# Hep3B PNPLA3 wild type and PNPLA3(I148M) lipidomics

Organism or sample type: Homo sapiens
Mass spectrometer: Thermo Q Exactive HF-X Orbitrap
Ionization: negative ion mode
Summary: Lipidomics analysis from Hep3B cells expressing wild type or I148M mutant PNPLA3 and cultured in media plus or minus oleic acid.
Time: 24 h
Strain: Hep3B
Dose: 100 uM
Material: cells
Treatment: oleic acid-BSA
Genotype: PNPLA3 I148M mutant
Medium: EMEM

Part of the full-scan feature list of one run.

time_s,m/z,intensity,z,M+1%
860,963.5678,1.7e5,-,-
860,1595.2018,9.0e4,-,-
860,482.4659,7.8e4,-,-
860,1617.2476,5.5e4,-,-
861,1646.2320,2.8e5,1,88
861,800.6263,2.5e5,1,60
861,743.6021,1.4e5,-,-
862,994.5985,2.8e5,1,38
862,214.4037,2.3e5,-,-
862,786.5268,1.9e5,1,56
862,1622.2199,1.8e5,-,-
862,849.5977,1.7e5,1,66
862,833.0394,1.3e5,-,-
862,989.5828,1.1e5,-,-
862,916.5686,1.1e5,-,-
862,839.6563,1.0e5,-,-
862,688.5885,9.6e4,-,-
862,903.6039,9.0e4,-,-
862,208.1519,7.4e4,-,-
862,208.1571,7.1e4,-,-
862,824.5806,6.4e4,-,-
863,848.5931,1.6e5,-,-
863,1673.2503,1.3e5,-,-
863,942.5708,9.0e4,-,-
863,885.5580,8.6e4,-,-
863,344.9789,7.6e4,-,-
864,1584.1946,3.5e5,1,86
864,906.5459,3.3e5,1,50
864,900.5298,3.3e5,1,64
864,1542.1469,2.5e5,1,92
864,832.5151,2.3e5,-,-
864,771.4918,1.7e5,-,-
864,854.5331,1.6e5,-,-
864,1626.1645,1.4e5,-,-
864,666.5100,8.7e4,-,-
864,727.6485,8.6e4,-,-
864,468.4503,8.4e4,-,-
865,214.4002,2.7e5,-,-
865,988.5800,2.0e5,-,-
865,770.9616,1.7e5,-,-
865,1581.2291,1.0e5,-,-
865,214.6560,9.3e4,-,-
866,884.5591,1.8e5,-,-
866,862.6357,1.7e5,-,-
866,858.7202,1.7e5,-,-
866,1507.1484,1.3e5,-,-
866,795.6373,3.6e5,1,46
866,1138.7456,1.5e5,-,-
866,1538.1122,1.3e5,-,-
866,302.8313,1.2e5,-,-
866,833.0538,1.2e5,-,-
867,796.5672,1.9e5,-,-
867,710.6500,1.1e5,-,-
867,859.0867,1.0e5,-,-
868,1506.1454,1.5e5,-,-
868,745.9347,1.3e5,-,-
868,1600.1490,1.2e5,1,92
869,744.1988,2.6e5,1,50
869,1555.2152,1.8e5,1,102
869,1512.0962,1.7e5,-,-
869,828.5168,1.7e5,-,-
869,942.5007,1.4e5,-,-
869,481.3320,1.4e5,-,-
869,807.5586,8.8e4,-,-
870,726.6456,3.2e5,-,-
870,858.5457,3.2e5,-,-
870,738.6719,2.9e5,-,-
870,750.5100,2.8e5,-,-
870,214.1345,1.5e5,-,-
870,612.5578,1.4e5,1,59
870,751.5278,1.2e5,-,-
870,948.5167,9.5e4,-,-
871,917.6141,2.3e5,-,-
871,1449.8422,1.9e5,1,77
871,832.6816,1.3e5,-,-
871,829.5970,9.7e4,-,-
871,294.1791,6.0e4,-,-
872,888.5739,2.7e5,1,65
872,776.5581,2.6e5,1,56
872,694.5995,1.9e5,1,50
873,1335.8504,1.8e5,-,-
873,800.6240,1.1e5,-,-
873,763.5964,8.8e4,-,-
873,312.1719,4.3e4,-,-
874,832.5331,1.1e5,-,-
874,833.0688,6.1e4,-,-
875,794.6320,3.3e5,-,-
875,790.5585,1.2e5,-,-
875,890.5891,1.0e5,1,60
875,1148.7644,9.7e4,-,-
875,995.6002,9.5e4,-,-
875,916.5703,9.0e4,-,-
875,824.5814,7.7e4,-,-
875,1262.7600,7.4e4,-,-
875,972.6008,5.5e4,-,-
875,850.5995,5.2e4,-,-
875,833.1685,4.8e4,-,-
875,969.5859,1.9e5,1,26
875,727.6477,8.5e4,-,-
875,743.5439,8.1e4,-,-
875,907.5494,6.4e4,-,-
875,942.5750,5.9e4,-,-
875,870.6206,4.6e4,-,-
875,900.5257,4.5e4,-,-
875,925.6531,4.4e4,-,-
875,1673.2482,4.0e4,-,-
876,1037.5745,7.2e4,-,-
876,1056.5679,5.5e4,-,-
877,688.5888,1.5e5,1,45
877,1030.5520,1.2e5,-,-
877,868.6064,9.1e4,1,51
877,756.5762,7.9e4,-,-
877,1062.5844,6.9e4,-,-
877,991.6352,6.6e4,1,45
877,715.6122,5.3e4,-,-
877,800.6106,5.2e4,-,-
877,984.5590,3.9e4,-,-
878,872.5644,7.0e4,-,-
878,947.5906,5.4e4,-,-
878,859.0919,3.9e4,-,-
879,1036.5693,1.1e5,-,-
879,810.5284,5.4e4,-,-
879,934.6545,3.9e4,-,-
879,426.4033,3.7e4,-,-
880,764.5572,1.0e5,1,67
880,716.5236,5.6e4,-,-
881,852.6578,1.1e5,-,-
881,769.6213,1.1e5,1,40
881,930.5458,1.0e5,-,-
881,892.6061,9.3e4,-,-
881,708.6143,8.0e4,1,60
881,1452.8928,6.7e4,1,107
881,795.5307,3.7e4,-,-
882,826.6409,2.6e5,1,67
882,776.6022,6.9e4,-,-
882,1104.5575,5.8e4,1,50
882,894.6280,5.7e4,-,-
882,965.6193,5.6e4,1,66
882,854.5913,4.1e4,-,-
883,862.5583,2.2e5,1,49
883,1164.7625,1.5e5,1,57
883,650.5729,5.1e4,-,-
883,1098.5395,4.9e4,1,76
883,917.5778,4.8e4,-,-
883,924.5286,4.2e4,-,-
883,864.5731,1.6e5,1,45
883,668.5841,7.0e4,-,-
883,767.5434,5.5e4,-,-
884,1407.8722,5.9e4,1,94
885,897.6315,1.9e5,1,65
885,1423.8277,1.5e5,1,68
885,1397.8506,6.2e4,1,85
885,1322.3279,5.9e4,1,107
885,777.5486,5.6e4,-,-
885,756.5543,4.8e4,-,-
885,1321.3266,4.1e4,-,-
886,1508.9178,6.4e4,1,93
886,1309.8363,5.7e4,1,97
886,932.5608,5.4e4,-,-
886,356.1439,3.7e4,-,-
887,1249.8144,2.1e5,1,74
887,624.5571,1.4e5,1,54
887,882.6234,1.2e5,1,56
887,829.6089,6.7e4,-,-
888,692.5449,1.7e5,1,32
889,884.6389,3.2e5,1,59
889,1032.7207,2.5e5,1,66
889,732.5544,1.8e5,1,43
889,612.5576,8.2e4,1,52
889,680.5456,6.1e4,-,-
889,314.1121,4.0e4,-,-
890,1305.8406,1.2e5,1,65
890,876.6245,8.9e4,1,59
890,1100.7077,3.9e4,1,68
891,986.7144,5.3e4,1,56
892,300.0963,1.0e5,-,-
894,777.6347,2.0e5,1,43
894,1219.8037,1.6e5,1,73
894,657.4745,7.1e4,-,-
894,1173.8009,6.8e4,1,92
894,685.5059,5.6e4,-,-
894,1075.8843,4.9e4,1,79
895,676.5887,1.7e5,1,57
895,811.5820,9.4e4,-,-
895,407.1685,9.2e4,1,24
895,219.8782,8.3e4,-,-
895,829.5973,7.0e4,-,-
895,595.3251,5.2e4,1,43
895,839.6177,4.6e4,-,-
895,750.5874,4.2e4,-,-
895,1044.8563,3.8e4,1,80
896,1095.8531,2.2e5,1,82
896,222.8778,1.2e5,-,-
896,649.5137,1.2e5,1,47
896,220.8770,9.2e4,-,-
896,1262.7367,7.4e4,1,74
896,1308.7345,7.2e4,1,67
896,744.5850,6.3e4,-,-
896,860.5894,5.7e4,1,44
896,224.8799,5.4e4,-,-
